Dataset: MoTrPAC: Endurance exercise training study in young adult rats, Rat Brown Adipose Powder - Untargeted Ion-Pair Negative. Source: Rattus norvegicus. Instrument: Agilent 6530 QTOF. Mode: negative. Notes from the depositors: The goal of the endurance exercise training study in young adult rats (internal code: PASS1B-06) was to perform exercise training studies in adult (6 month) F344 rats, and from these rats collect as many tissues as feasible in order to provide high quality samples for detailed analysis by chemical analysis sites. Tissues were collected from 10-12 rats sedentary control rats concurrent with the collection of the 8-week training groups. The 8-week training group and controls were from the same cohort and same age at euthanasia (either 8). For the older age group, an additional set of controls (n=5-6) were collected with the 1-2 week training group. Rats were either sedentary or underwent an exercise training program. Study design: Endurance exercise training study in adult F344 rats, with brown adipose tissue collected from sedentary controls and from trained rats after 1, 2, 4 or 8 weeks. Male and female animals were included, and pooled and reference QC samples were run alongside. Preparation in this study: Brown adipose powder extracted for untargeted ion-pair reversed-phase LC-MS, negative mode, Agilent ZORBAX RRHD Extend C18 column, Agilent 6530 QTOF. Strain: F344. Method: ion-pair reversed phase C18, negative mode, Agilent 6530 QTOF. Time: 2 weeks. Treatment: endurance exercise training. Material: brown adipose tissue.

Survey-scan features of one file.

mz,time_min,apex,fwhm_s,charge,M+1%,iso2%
438.982,7.43,2.8e3,9,-,-,-
604.972,7.43,2.6e3,11,1,59,-
364.966,7.43,2.6e3,9,-,-,-
368.990,7.43,2.4e3,14,-,-,-
396.983,7.43,2.3e3,33,-,-,-
128.950,7.43,2.2e3,34,-,-,-
494.934,7.43,2.2e3,29,-,-,-
440.965,7.45,5.4e3,13,-,-,-
474.969,7.45,4.6e3,33,-,-,-
176.989,7.45,4.2e3,15,-,-,-
429.011,7.45,3.7e3,13,-,-,-
318.976,7.45,3.4e3,45,-,-,-
532.993,7.45,2.2e3,18,-,-,-
115.922,7.46,5.4e3,32,-,-,-
223.021,7.46,4.3e3,13,-,-,-
556.971,7.46,4.3e3,32,-,-,-
598.957,7.46,4.3e3,17,-,-,-
326.999,7.46,2.8e3,9,-,-,-
245.000,7.46,2.7e3,14,-,-,-
450.992,7.46,2.6e3,10,-,-,-
558.951,7.46,2.2e3,13,-,-,-
368.154,7.48,2.6e3,27,-,-,-
342.997,7.50,5.4e3,6,-,-,-
466.988,7.50,4.6e3,8,-,-,-
524.974,7.50,4.2e3,15,-,-,-
384.988,7.50,3.8e3,7,-,-,-
134.896,7.50,2.5e3,11,-,-,-
187.983,7.51,1.1e4,5,-,-,-
189.009,7.51,8.6e3,6,-,-,-
113.023,7.51,7.0e3,7,-,-,-
115.998,7.51,6.0e3,6,-,-,-
425.000,7.51,6.0e3,8,-,-,-
349.014,7.51,4.9e3,7,-,-,-
431.017,7.51,4.6e3,8,-,-,-
157.013,7.51,4.4e3,5,-,-,-
442.974,7.51,3.9e3,19,-,-,-
548.994,7.51,3.6e3,5,-,-,-
393.008,7.51,3.5e3,5,-,-,-
271.012,7.51,3.5e3,6,-,-,-
464.994,7.51,3.4e3,19,-,-,-
